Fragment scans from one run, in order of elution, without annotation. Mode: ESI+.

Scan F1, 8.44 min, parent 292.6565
86.098;31.5 / 104.110;53.3 / 112.993;31.0 / 131.001;47.2 / 135.047;21.4 / 135.926;34.5 / 154.942;23.2 / 162.988;21.4 / 181.033;18.8 / 184.074;100.0 / 192.957;41.1 / 198.967;20.5 / 244.018;20.1 / 284.153;21.4

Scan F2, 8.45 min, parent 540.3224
86.098;35.1 / 104.109;31.7 / 146.983;31.4 / 184.072;42.4 / 339.293;24.0 / 353.176;15.9 / 369.718;17.0 / 392.203;16.6 / 456.740;18.4 / 485.275;20.7 / 498.483;42.8 / 502.330;20.3 / 507.501;47.6 / 540.322;100.0

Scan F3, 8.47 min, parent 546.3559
86.099;4.2 / 104.108;38.0 / 105.113;3.5 / 115.960;2.9 / 125.001;9.5 / 184.075;97.7 / 185.074;7.0 / 339.292;9.6 / 340.294;3.2 / 485.261;6.6 / 526.992;4.4 / 528.344;7.8 / 544.342;28.2 / 546.355;100.0

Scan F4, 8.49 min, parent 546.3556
104.109;29.5 / 125.001;26.8 / 146.982;20.8 / 184.075;100.0 / 339.286;15.3 / 387.193;6.0 / 485.245;6.3 / 498.996;5.8 / 507.153;6.1 / 527.493;6.8 / 528.341;15.6 / 529.340;7.0 / 544.335;27.2 / 546.350;85.7

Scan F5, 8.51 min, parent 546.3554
86.095;14.5 / 104.107;22.0 / 105.112;11.8 / 146.983;14.8 / 184.074;100.0 / 186.075;6.8 / 210.966;6.8 / 216.960;7.7 / 227.059;7.7 / 331.220;6.8 / 452.262;6.8 / 455.242;9.7 / 544.332;18.4 / 546.356;83.3

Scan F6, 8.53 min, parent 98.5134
78.001;15.3 / 87.006;100.0 / 88.005;6.6 / 95.013;15.6 / 96.011;13.5 / 96.991;20.5

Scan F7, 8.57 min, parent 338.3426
83.083;16.2 / 86.095;11.7 / 93.074;9.8 / 95.085;19.7 / 95.128;9.6 / 99.122;10.3 / 116.003;10.3 / 184.073;17.3 / 216.980;9.8 / 269.965;9.8 / 280.177;14.8 / 294.791;10.5 / 321.316;20.1 / 338.345;100.0

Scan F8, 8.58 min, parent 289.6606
81.073;35.0 / 86.099;33.1 / 104.110;47.4 / 109.103;79.3 / 181.026;23.3 / 184.073;78.6 / 188.926;21.8 / 214.947;29.3 / 234.151;21.1 / 237.991;48.5 / 240.100;100.0 / 256.005;45.1 / 270.966;24.8 / 280.135;36.8

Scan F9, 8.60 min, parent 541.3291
86.097;14.2 / 104.109;83.8 / 135.118;3.8 / 146.982;15.2 / 180.960;4.4 / 184.075;11.2 / 240.100;4.0 / 339.292;15.7 / 475.216;5.1 / 485.264;58.2 / 486.262;11.1 / 504.344;14.5 / 511.795;4.3 / 541.330;100.0

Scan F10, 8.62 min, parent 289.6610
86.099;35.2 / 95.087;63.9 / 97.105;54.1 / 146.974;35.2 / 157.020;48.4 / 169.985;36.1 / 184.072;84.4 / 196.929;66.4 / 240.097;64.8 / 252.948;41.0 / 256.005;100.0 / 259.105;48.4 / 277.025;41.0 / 280.138;50.8

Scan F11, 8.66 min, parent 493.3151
112.031;6.2 / 123.084;8.2 / 125.002;13.1 / 184.074;52.6 / 242.952;10.0 / 249.014;4.7 / 251.865;4.6 / 281.129;4.9 / 293.161;5.5 / 323.939;7.5 / 345.664;4.9 / 359.700;4.6 / 389.267;5.6 / 493.315;100.0

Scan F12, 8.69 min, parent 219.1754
105.034;6.4 / 123.080;4.9 / 135.964;3.8 / 149.011;10.1 / 154.969;4.2 / 159.121;4.8 / 163.113;7.0 / 174.938;3.8 / 178.136;3.8 / 181.014;3.9 / 188.121;3.6 / 196.937;4.6 / 203.140;14.6 / 219.174;100.0

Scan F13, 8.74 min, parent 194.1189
85.949;10.3 / 108.961;10.6 / 109.101;10.6 / 124.078;15.7 / 125.970;16.0 / 135.047;46.8 / 141.070;14.7 / 153.950;10.9 / 154.971;10.6 / 164.992;12.2 / 169.960;12.2 / 170.984;17.9 / 172.982;13.8 / 194.118;100.0

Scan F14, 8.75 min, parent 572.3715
104.110;24.3 / 184.074;90.7 / 212.954;14.7 / 217.057;18.2 / 270.927;15.1 / 315.056;18.5 / 362.228;19.3 / 409.750;14.7 / 427.082;15.1 / 460.174;15.4 / 504.330;22.0 / 506.982;15.1 / 570.320;18.2 / 572.365;100.0

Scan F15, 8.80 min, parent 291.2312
83.084;15.4 / 119.995;15.8 / 123.012;11.7 / 129.126;14.6 / 131.002;17.5 / 179.144;13.7 / 184.076;14.2 / 190.846;11.7 / 199.061;17.9 / 205.060;27.1 / 210.152;15.4 / 228.098;15.0 / 244.045;15.8 / 291.231;100.0

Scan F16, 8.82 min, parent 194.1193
84.020;11.8 / 97.996;11.5 / 108.959;11.1 / 109.954;11.1 / 121.034;12.7 / 135.046;74.0 / 135.120;11.5 / 136.050;11.5 / 138.066;27.6 / 154.946;13.3 / 169.946;22.0 / 181.112;14.2 / 186.954;11.5 / 194.119;100.0

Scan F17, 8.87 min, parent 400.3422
85.030;48.3 / 109.098;3.6 / 117.073;3.8 / 188.829;3.6 / 195.140;4.0 / 283.013;4.2 / 337.206;6.9 / 338.215;4.2 / 338.349;7.0 / 341.279;6.9 / 342.267;3.9 / 360.230;4.0 / 393.837;5.0 / 400.342;100.0

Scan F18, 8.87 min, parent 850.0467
142.078;6.6 / 174.002;7.6 / 175.990;7.7 / 184.072;15.7 / 212.021;5.7 / 225.933;6.7 / 310.175;5.9 / 317.931;6.4 / 342.921;5.9 / 552.988;7.6 / 808.001;100.0 / 809.018;12.0 / 819.065;5.7 / 850.045;22.5

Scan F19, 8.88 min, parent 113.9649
82.096;11.4 / 87.056;11.2 / 90.005;10.4 / 90.951;17.7 / 91.004;19.1 / 92.003;9.0 / 92.952;10.9 / 100.009;17.4 / 108.959;15.5 / 113.966;100.0

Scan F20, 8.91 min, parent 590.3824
104.107;24.5 / 124.044;5.6 / 125.002;8.6 / 184.074;93.4 / 185.090;9.3 / 214.003;4.6 / 229.119;5.2 / 311.151;4.9 / 333.278;10.0 / 341.139;5.4 / 397.083;4.6 / 489.964;4.5 / 539.683;4.5 / 590.380;100.0

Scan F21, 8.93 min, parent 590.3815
86.102;16.7 / 104.110;43.2 / 105.111;7.5 / 125.008;9.4 / 155.037;8.7 / 158.917;7.0 / 174.998;6.7 / 184.074;83.0 / 195.102;7.9 / 288.972;7.2 / 356.075;7.6 / 572.374;10.3 / 588.687;7.8 / 590.383;100.0

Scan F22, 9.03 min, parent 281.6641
101.061;21.3 / 118.922;28.9 / 122.913;10.3 / 162.942;12.2 / 170.161;12.2 / 181.960;13.4 / 184.077;77.8 / 192.958;10.3 / 215.101;10.0 / 240.103;100.0 / 241.099;28.3 / 255.124;10.3 / 263.238;12.8 / 280.117;11.5

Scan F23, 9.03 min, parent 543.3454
86.097;44.2 / 95.085;19.3 / 125.055;18.4 / 146.984;100.0 / 223.097;23.6 / 240.099;70.3 / 334.966;21.8 / 341.310;61.0 / 342.304;20.3 / 487.274;52.8 / 488.289;34.7 / 498.491;37.7 / 507.492;40.5 / 543.345;74.2

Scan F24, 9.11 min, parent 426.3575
85.030;25.6 / 103.043;8.4 / 108.087;7.6 / 163.013;8.6 / 184.076;12.1 / 210.154;8.8 / 211.117;8.8 / 251.087;7.8 / 312.116;11.9 / 361.204;13.1 / 367.068;7.8 / 377.766;8.2 / 386.284;7.8 / 426.359;100.0

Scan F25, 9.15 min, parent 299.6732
86.098;21.0 / 104.110;42.2 / 112.994;22.1 / 118.923;16.3 / 125.000;27.8 / 136.934;20.4 / 162.947;16.1 / 172.951;10.4 / 184.074;92.1 / 192.959;15.3 / 240.104;27.8 / 291.169;61.3 / 297.103;10.9 / 299.672;100.0

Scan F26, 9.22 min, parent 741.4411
104.112;2.6 / 184.081;2.5 / 214.083;2.1 / 229.102;2.5 / 233.200;2.0 / 278.227;1.8 / 359.172;2.7 / 359.211;1.6 / 491.245;1.9 / 546.349;2.0 / 555.016;1.4 / 669.341;1.8 / 738.489;4.0 / 741.439;100.0

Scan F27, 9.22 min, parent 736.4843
89.061;16.9 / 104.113;7.8 / 141.057;9.5 / 184.074;29.6 / 195.061;7.0 / 205.107;10.3 / 211.104;7.4 / 233.193;13.5 / 260.934;7.5 / 271.151;7.2 / 277.228;16.0 / 359.179;9.5 / 359.206;10.0 / 736.485;100.0

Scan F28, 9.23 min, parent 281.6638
83.087;64.1 / 86.096;57.7 / 97.102;51.3 / 99.084;64.1 / 118.920;53.9 / 123.119;94.9 / 124.121;51.3 / 193.006;52.6 / 210.968;88.5 / 240.037;57.7 / 240.105;100.0 / 247.241;66.7 / 265.224;60.3 / 265.259;68.0

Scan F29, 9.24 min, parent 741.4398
104.106;7.0 / 125.100;2.3 / 183.066;2.3 / 184.075;7.1 / 201.036;2.3 / 287.152;3.1 / 291.170;2.6 / 439.220;2.6 / 563.103;2.9 / 629.170;2.5 / 669.338;3.6 / 729.436;3.8 / 738.489;3.7 / 741.444;100.0

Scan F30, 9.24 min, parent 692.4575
117.960;4.9 / 163.112;5.8 / 165.096;4.9 / 181.087;5.7 / 184.071;9.6 / 185.017;6.0 / 214.082;5.2 / 233.194;10.9 / 277.221;6.1 / 278.226;6.6 / 344.108;6.0 / 419.183;5.9 / 441.147;4.8 / 692.457;100.0

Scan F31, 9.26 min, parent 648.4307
121.064;10.7 / 123.086;10.3 / 155.035;9.2 / 165.095;15.6 / 191.106;8.4 / 205.109;6.4 / 216.060;8.0 / 233.192;12.1 / 277.217;12.9 / 315.144;9.1 / 603.394;7.7 / 605.443;7.6 / 646.251;8.1 / 648.436;100.0

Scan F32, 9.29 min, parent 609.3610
104.108;1.6 / 122.099;1.3 / 147.103;1.3 / 184.070;1.3 / 197.051;1.3 / 227.086;1.6 / 231.058;1.5 / 271.124;2.0 / 359.174;1.7 / 376.163;1.5 / 526.332;1.3 / 563.369;1.8 / 606.411;2.8 / 609.362;100.0

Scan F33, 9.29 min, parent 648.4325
104.108;11.6 / 133.085;11.8 / 140.083;12.3 / 165.100;13.5 / 209.126;11.8 / 254.957;10.1 / 266.156;10.1 / 277.216;14.5 / 302.108;12.3 / 325.174;11.1 / 483.735;11.6 / 560.422;10.6 / 603.408;11.4 / 648.432;100.0

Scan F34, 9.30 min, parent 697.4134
98.069;6.2 / 144.040;5.5 / 184.071;14.0 / 319.047;5.9 / 322.157;5.6 / 323.148;5.9 / 334.162;5.2 / 360.035;5.5 / 488.735;5.8 / 612.236;5.8 / 661.095;5.6 / 694.462;6.0 / 695.055;5.2 / 697.411;100.0

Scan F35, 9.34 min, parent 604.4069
122.070;15.1 / 141.057;16.7 / 205.151;13.2 / 221.136;14.5 / 233.191;26.4 / 276.229;18.7 / 296.002;14.8 / 307.929;15.1 / 318.764;15.8 / 341.306;14.8 / 365.136;16.1 / 506.231;14.8 / 523.249;18.7 / 604.402;100.0

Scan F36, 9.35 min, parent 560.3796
86.099;12.9 / 107.086;14.3 / 178.019;16.1 / 205.106;14.3 / 233.190;13.2 / 259.146;15.4 / 275.956;13.2 / 303.235;13.2 / 448.847;16.1 / 515.360;29.6 / 519.012;13.9 / 521.505;13.9 / 557.151;18.9 / 560.387;100.0

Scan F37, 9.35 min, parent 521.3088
80.948;1.6 / 86.095;1.4 / 104.109;10.4 / 105.111;1.7 / 183.065;1.5 / 184.075;38.8 / 185.080;2.0 / 290.946;1.4 / 374.044;1.8 / 449.211;2.1 / 479.039;1.5 / 501.456;2.3 / 506.339;1.8 / 521.308;100.0

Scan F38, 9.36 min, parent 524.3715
86.097;3.0 / 104.110;15.8 / 125.001;3.1 / 163.020;3.4 / 166.095;2.4 / 184.074;47.0 / 185.084;4.3 / 385.269;2.5 / 506.358;2.5 / 521.308;96.4 / 521.624;2.6 / 522.263;2.4 / 522.313;45.8 / 524.370;100.0

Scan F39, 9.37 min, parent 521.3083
81.071;1.3 / 85.102;1.1 / 86.098;1.4 / 104.108;6.4 / 183.059;1.4 / 184.075;28.1 / 217.104;1.3 / 341.302;2.8 / 377.156;1.3 / 477.941;1.5 / 498.488;1.3 / 507.434;1.7 / 507.498;1.2 / 521.309;100.0

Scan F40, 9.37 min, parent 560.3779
95.087;37.6 / 142.987;27.7 / 177.127;27.0 / 184.074;75.9 / 277.217;38.3 / 305.014;29.1 / 389.058;41.8 / 502.337;30.5 / 515.352;28.4 / 519.257;28.4 / 525.289;28.4 / 552.525;29.1 / 558.307;32.6 / 560.377;100.0

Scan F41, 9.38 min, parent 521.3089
95.014;1.4 / 104.110;9.9 / 125.001;4.1 / 166.061;1.4 / 184.075;21.6 / 185.086;1.3 / 186.073;1.4 / 229.938;1.2 / 271.113;1.5 / 279.161;1.5 / 318.282;1.3 / 506.355;3.0 / 507.498;2.0 / 521.310;100.0

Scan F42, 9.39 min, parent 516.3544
85.029;16.9 / 95.050;16.5 / 165.089;38.7 / 181.021;18.9 / 233.192;16.9 / 334.941;21.8 / 349.248;21.4 / 359.201;21.0 / 366.281;18.9 / 386.987;21.0 / 436.951;18.5 / 471.323;18.5 / 481.513;18.5 / 516.354;100.0

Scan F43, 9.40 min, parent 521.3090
89.061;3.0 / 101.076;3.2 / 104.108;12.0 / 105.111;3.2 / 125.000;2.8 / 147.983;3.0 / 184.076;45.4 / 189.090;3.0 / 309.907;2.7 / 341.308;3.8 / 409.028;2.8 / 418.132;2.6 / 506.357;4.9 / 521.308;100.0

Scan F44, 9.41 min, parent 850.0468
184.074;8.7 / 226.921;9.0 / 243.938;17.9 / 245.935;6.7 / 281.043;6.5 / 299.926;6.9 / 319.936;6.9 / 635.974;7.4 / 656.005;7.1 / 675.978;15.0 / 724.887;9.2 / 802.442;8.3 / 808.002;100.0 / 808.997;11.2

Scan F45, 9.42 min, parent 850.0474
164.957;10.3 / 184.079;8.9 / 212.917;8.3 / 232.923;10.5 / 248.916;9.8 / 293.987;7.2 / 319.929;8.0 / 326.888;7.3 / 348.996;7.7 / 432.900;7.5 / 621.760;7.3 / 808.001;100.0 / 809.008;10.8 / 850.046;18.1

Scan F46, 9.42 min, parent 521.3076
86.094;6.4 / 104.107;26.1 / 147.101;5.9 / 177.084;6.0 / 183.067;5.9 / 184.074;67.4 / 185.084;7.6 / 253.144;6.0 / 258.114;6.1 / 345.210;6.7 / 397.681;6.3 / 507.496;13.2 / 518.378;8.4 / 521.308;100.0

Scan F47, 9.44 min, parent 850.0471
162.953;8.6 / 184.071;18.8 / 248.921;12.6 / 256.969;11.2 / 294.919;9.4 / 299.923;12.0 / 391.938;14.4 / 431.943;10.6 / 563.985;9.6 / 675.979;19.4 / 807.997;100.0 / 809.007;23.5 / 811.017;9.2 / 850.036;15.4

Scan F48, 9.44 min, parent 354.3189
85.080;9.1 / 95.016;11.9 / 121.073;10.4 / 147.085;20.0 / 175.001;10.4 / 180.029;9.9 / 181.087;10.1 / 187.109;11.4 / 230.147;9.9 / 254.943;9.1 / 260.922;8.9 / 313.295;31.9 / 331.304;100.0 / 332.305;17.3

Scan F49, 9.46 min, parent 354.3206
77.003;22.1 / 111.062;19.8 / 117.051;28.8 / 117.075;30.6 / 125.134;19.4 / 131.090;50.9 / 213.118;23.9 / 230.147;20.7 / 241.034;18.9 / 241.073;18.9 / 313.292;24.8 / 331.303;79.3 / 332.306;24.3 / 354.321;100.0

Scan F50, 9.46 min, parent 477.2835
115.075;6.4 / 121.108;6.6 / 136.047;6.8 / 163.074;6.8 / 189.006;7.6 / 208.926;7.6 / 225.038;9.2 / 239.816;6.8 / 244.924;6.6 / 254.961;9.0 / 327.134;7.8 / 454.325;8.0 / 458.172;9.2 / 477.277;100.0

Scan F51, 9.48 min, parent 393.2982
91.054;10.9 / 121.100;9.9 / 123.120;22.2 / 184.833;12.6 / 268.912;11.9 / 285.142;9.9 / 291.014;11.6 / 332.179;10.9 / 349.933;11.3 / 353.285;9.9 / 359.288;12.2 / 377.093;12.9 / 379.295;12.6 / 393.296;100.0

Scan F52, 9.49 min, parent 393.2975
118.925;9.5 / 131.002;17.1 / 137.063;11.0 / 209.079;10.1 / 221.152;11.6 / 267.121;10.7 / 291.882;10.4 / 323.230;9.8 / 359.778;11.3 / 363.936;10.7 / 373.327;10.7 / 386.004;11.0 / 391.233;10.7 / 393.295;100.0

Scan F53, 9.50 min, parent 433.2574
157.002;16.9 / 182.985;8.0 / 225.020;7.7 / 231.916;9.9 / 260.879;10.4 / 263.055;9.0 / 276.325;9.0 / 288.921;9.9 / 337.197;9.4 / 387.250;11.9 / 390.188;8.2 / 406.467;8.2 / 411.256;8.2 / 433.256;100.0

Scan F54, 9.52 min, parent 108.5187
77.003;10.3 / 78.000;38.6 / 81.074;10.6 / 86.006;4.0 / 87.005;75.1 / 90.081;16.0 / 93.022;15.1 / 96.013;100.0

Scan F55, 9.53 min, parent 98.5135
77.998;15.3 / 87.006;100.0 / 88.009;16.6 / 96.012;12.2

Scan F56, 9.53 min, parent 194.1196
107.957;18.7 / 109.961;11.1 / 113.939;12.0 / 116.968;10.5 / 124.960;11.7 / 125.971;11.4 / 135.046;20.4 / 135.096;14.3 / 137.060;12.0 / 142.058;16.0 / 149.067;7.9 / 163.107;14.3 / 166.058;14.0 / 194.120;100.0

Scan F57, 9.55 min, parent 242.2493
88.078;9.3 / 111.119;10.9 / 118.953;11.5 / 121.099;13.7 / 140.119;10.6 / 147.988;6.8 / 200.992;22.7 / 206.017;12.1 / 220.872;7.1 / 228.080;5.6 / 232.168;9.3 / 235.958;8.4 / 238.837;7.5 / 242.251;100.0

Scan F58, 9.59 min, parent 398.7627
104.105;26.2 / 108.854;26.7 / 110.976;34.9 / 177.092;30.8 / 181.160;24.4 / 184.071;51.2 / 209.009;23.3 / 237.043;23.8 / 319.192;77.3 / 321.374;29.1 / 337.203;100.0 / 338.204;41.3 / 339.218;40.1 / 355.216;57.6

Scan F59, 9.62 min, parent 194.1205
97.995;7.5 / 107.052;8.2 / 113.966;10.7 / 123.078;8.9 / 125.968;7.5 / 133.085;7.7 / 135.046;19.8 / 144.988;7.5 / 150.937;8.4 / 169.960;13.9 / 170.942;7.7 / 171.073;9.3 / 181.108;8.9 / 194.119;100.0

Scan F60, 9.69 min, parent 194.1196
82.947;6.8 / 87.982;9.3 / 107.957;6.8 / 113.943;6.3 / 133.927;7.3 / 135.045;25.4 / 139.004;8.6 / 142.962;9.1 / 151.943;9.8 / 167.067;15.4 / 170.980;12.3 / 171.018;10.6 / 171.961;9.3 / 194.120;100.0

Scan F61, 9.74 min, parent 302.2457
131.937;14.8 / 152.996;9.4 / 167.043;10.2 / 183.097;10.5 / 184.076;11.1 / 218.916;9.7 / 222.915;10.8 / 241.190;10.2 / 256.881;10.8 / 272.707;10.2 / 281.149;10.2 / 284.270;15.3 / 287.256;10.5 / 302.245;100.0

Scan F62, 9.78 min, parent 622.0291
227.929;3.8 / 246.923;3.1 / 265.945;3.2 / 267.945;3.8 / 269.936;3.4 / 274.936;4.9 / 289.943;3.6 / 413.974;3.6 / 415.979;3.7 / 455.990;5.4 / 475.992;4.7 / 477.992;6.7 / 540.007;12.4 / 622.030;100.0

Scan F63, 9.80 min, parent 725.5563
184.076;100.0 / 246.849;12.2 / 337.209;14.6 / 428.262;13.7 / 448.752;13.4 / 542.496;62.2 / 543.496;20.2 / 544.056;14.6 / 548.414;13.7 / 664.103;13.1 / 666.485;25.3 / 704.098;14.0 / 723.112;13.4 / 725.552;90.2

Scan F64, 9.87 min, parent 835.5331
107.086;4.5 / 125.000;7.0 / 169.048;4.8 / 180.959;5.9 / 184.074;100.0 / 185.076;6.6 / 186.079;6.7 / 381.276;4.6 / 505.505;5.1 / 575.506;42.3 / 576.497;8.4 / 725.586;7.1 / 832.590;8.3 / 833.608;6.4

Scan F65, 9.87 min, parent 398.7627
127.143;16.9 / 253.102;18.7 / 269.136;24.7 / 299.167;15.4 / 319.194;16.5 / 337.203;100.0 / 339.229;29.2 / 379.259;26.2 / 379.753;22.1 / 388.258;53.2 / 388.747;22.9 / 389.257;19.1 / 397.186;16.9 / 398.767;19.1

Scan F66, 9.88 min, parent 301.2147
79.058;7.7 / 97.106;13.5 / 101.062;8.3 / 133.107;7.9 / 149.061;9.3 / 163.072;6.6 / 174.997;7.9 / 241.085;7.5 / 263.260;6.6 / 268.149;7.9 / 272.297;10.8 / 285.221;10.6 / 296.079;8.3 / 301.214;100.0

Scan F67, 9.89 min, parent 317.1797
83.022;7.2 / 109.067;9.2 / 123.080;8.5 / 140.087;11.7 / 143.933;6.5 / 154.030;6.7 / 210.047;7.8 / 221.076;8.1 / 256.038;7.2 / 267.124;10.3 / 267.214;10.5 / 274.858;7.4 / 294.069;7.6 / 317.179;100.0

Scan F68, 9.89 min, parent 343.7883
109.101;9.3 / 135.923;6.1 / 159.077;6.9 / 184.074;100.0 / 185.073;7.6 / 189.010;6.1 / 240.230;11.2 / 264.267;38.2 / 277.217;9.1 / 281.113;5.9 / 283.124;8.6 / 301.136;6.2 / 301.241;5.9 / 342.163;5.9

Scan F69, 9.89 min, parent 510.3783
213.058;13.0 / 239.148;15.1 / 287.180;12.2 / 333.248;16.9 / 335.188;17.1 / 337.223;14.0 / 369.225;13.2 / 371.262;100.0 / 371.312;13.8 / 371.763;51.2 / 372.272;12.5 / 380.270;41.0 / 380.770;29.1 / 478.344;12.7

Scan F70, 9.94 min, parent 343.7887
95.091;16.6 / 125.001;33.6 / 153.135;15.9 / 174.797;14.8 / 184.076;100.0 / 185.079;21.7 / 224.172;13.0 / 227.086;19.1 / 244.885;12.6 / 264.271;94.6 / 265.271;24.9 / 283.280;9.7 / 315.259;15.2 / 328.326;17.3

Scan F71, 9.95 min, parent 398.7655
125.001;44.6 / 154.192;26.5 / 184.078;53.4 / 213.052;31.4 / 222.148;27.0 / 319.192;40.7 / 337.205;100.0 / 339.233;26.0 / 370.813;31.9 / 379.256;82.4 / 379.298;27.0 / 379.751;46.1 / 388.249;48.5 / 389.257;46.6

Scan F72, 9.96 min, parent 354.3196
77.008;14.2 / 97.104;10.2 / 101.044;10.2 / 111.066;13.6 / 113.077;9.9 / 125.001;10.7 / 131.089;15.4 / 184.075;100.0 / 256.271;9.8 / 264.270;67.5 / 265.272;13.0 / 313.291;15.3 / 331.304;61.4 / 354.317;60.1

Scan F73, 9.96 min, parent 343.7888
80.949;13.2 / 125.002;19.5 / 140.918;9.4 / 184.074;98.0 / 202.995;10.4 / 218.148;12.4 / 222.836;8.9 / 230.883;8.1 / 231.088;9.9 / 248.942;13.4 / 264.269;100.0 / 265.251;9.1 / 265.275;8.4 / 267.193;8.4

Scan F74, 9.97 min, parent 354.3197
113.077;7.7 / 124.998;9.0 / 184.075;100.0 / 185.076;5.9 / 256.264;5.7 / 264.272;56.1 / 265.274;9.3 / 313.295;29.1 / 314.295;10.8 / 331.305;35.5 / 332.308;18.9 / 349.312;9.6 / 350.310;7.8 / 354.318;16.9

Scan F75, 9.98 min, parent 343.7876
77.001;15.8 / 135.926;9.6 / 184.075;100.0 / 189.112;12.5 / 254.161;10.7 / 261.084;11.9 / 264.269;36.7 / 275.206;10.2 / 289.144;9.9 / 299.888;9.9 / 300.284;10.7 / 317.139;14.3 / 342.159;15.8 / 342.191;9.6

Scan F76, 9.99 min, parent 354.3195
75.027;9.4 / 86.097;7.6 / 99.064;5.5 / 117.074;5.5 / 125.000;6.6 / 184.076;100.0 / 185.076;9.1 / 256.263;4.9 / 264.270;43.9 / 265.272;15.0 / 313.294;6.1 / 331.306;42.9 / 332.306;7.2 / 354.316;15.0

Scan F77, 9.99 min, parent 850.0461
104.105;9.7 / 125.002;9.0 / 136.994;9.2 / 184.074;13.7 / 185.952;11.0 / 227.931;15.8 / 256.006;8.3 / 346.981;13.3 / 479.321;9.7 / 629.042;8.1 / 808.008;100.0 / 809.001;14.7 / 848.483;14.9 / 850.047;16.0

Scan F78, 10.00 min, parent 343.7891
95.011;10.7 / 125.001;11.3 / 133.086;9.7 / 135.117;11.6 / 149.132;13.8 / 149.938;12.5 / 155.936;11.3 / 170.908;10.0 / 183.063;12.5 / 184.076;90.0 / 242.243;12.5 / 264.272;100.0 / 277.865;10.3 / 327.306;9.4

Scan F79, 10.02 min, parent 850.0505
184.073;27.9 / 245.946;12.9 / 264.277;8.6 / 367.207;7.2 / 503.328;9.1 / 510.270;7.5 / 543.492;8.0 / 563.955;9.6 / 675.985;13.4 / 769.504;7.3 / 808.005;100.0 / 808.995;16.0 / 848.452;7.2 / 850.046;13.5

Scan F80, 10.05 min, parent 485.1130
177.012;10.7 / 177.087;9.9 / 187.116;10.4 / 227.041;13.2 / 227.099;10.4 / 230.947;11.4 / 233.145;13.2 / 308.069;10.9 / 337.201;11.7 / 362.777;10.4 / 399.760;10.7 / 446.746;10.9 / 462.258;11.2 / 485.112;100.0

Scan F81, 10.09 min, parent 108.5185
77.999;48.2 / 79.943;11.3 / 82.999;20.0 / 85.008;10.8 / 86.011;29.2 / 87.009;100.0 / 88.022;5.6 / 95.015;19.5 / 96.010;72.3 / 98.015;8.2 / 105.016;25.6

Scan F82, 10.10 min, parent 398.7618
157.015;20.2 / 184.077;33.2 / 256.003;69.4 / 319.195;19.0 / 336.233;19.4 / 337.205;100.0 / 338.212;43.3 / 339.222;44.8 / 369.752;23.1 / 370.239;19.0 / 379.250;39.6 / 388.255;35.4 / 389.259;34.3 / 389.763;20.2

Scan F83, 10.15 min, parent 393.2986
97.069;5.4 / 129.974;7.0 / 252.145;6.6 / 264.283;5.1 / 353.297;6.0 / 371.273;12.6 / 371.765;8.9 / 373.004;6.0 / 380.267;12.0 / 389.288;6.0 / 390.278;5.1 / 391.175;6.1 / 391.323;8.8 / 393.298;100.0

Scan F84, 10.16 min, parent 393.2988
86.096;9.2 / 113.069;10.9 / 184.953;8.3 / 263.167;10.6 / 266.026;8.1 / 332.919;10.0 / 353.290;9.8 / 368.287;10.0 / 368.787;9.8 / 369.305;10.4 / 371.264;25.3 / 380.271;26.4 / 389.772;9.2 / 393.296;100.0

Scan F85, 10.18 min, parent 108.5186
78.001;54.1 / 79.099;10.0 / 82.999;14.0 / 86.005;13.1 / 86.046;12.8 / 87.006;100.0 / 95.011;16.1 / 96.011;13.4 / 99.940;5.5 / 105.017;25.5

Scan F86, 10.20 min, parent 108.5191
78.000;35.7 / 83.001;10.8 / 86.009;10.2 / 87.006;100.0 / 90.947;12.6 / 96.011;57.7 / 98.018;12.3 / 105.017;12.6 / 105.073;9.6

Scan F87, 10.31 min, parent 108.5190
78.001;21.4 / 80.932;4.9 / 87.005;100.0 / 88.876;4.5 / 93.044;10.0 / 96.011;33.3 / 98.015;14.2

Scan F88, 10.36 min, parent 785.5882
86.098;2.3 / 125.000;7.4 / 184.074;100.0 / 185.078;7.5 / 781.562;4.2 / 782.566;5.3 / 783.567;2.6 / 785.587;11.4

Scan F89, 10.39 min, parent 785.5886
86.098;4.8 / 125.002;7.7 / 184.074;100.0 / 185.077;11.0 / 186.078;3.4 / 781.558;6.0 / 782.564;6.7 / 785.589;7.3

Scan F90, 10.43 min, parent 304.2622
86.067;5.9 / 91.055;5.3 / 106.938;7.1 / 137.060;4.7 / 140.920;5.2 / 153.097;4.7 / 155.111;4.7 / 165.070;6.4 / 195.951;4.7 / 226.141;6.4 / 246.118;4.7 / 247.163;5.2 / 302.314;7.1 / 304.260;100.0

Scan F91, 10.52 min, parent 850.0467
125.001;6.4 / 161.093;6.0 / 181.084;9.0 / 184.073;35.6 / 197.008;6.7 / 246.916;9.7 / 456.946;7.8 / 502.335;6.8 / 586.138;6.3 / 715.387;6.3 / 808.002;100.0 / 808.999;16.6 / 846.479;7.0 / 850.044;12.5

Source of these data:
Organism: Mus musculus
MS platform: maXis 4G
Extract: methanol
Material: portal vein blood plasma
Setting: specific-pathogen-free
Dose: 10x dilution
Dataset: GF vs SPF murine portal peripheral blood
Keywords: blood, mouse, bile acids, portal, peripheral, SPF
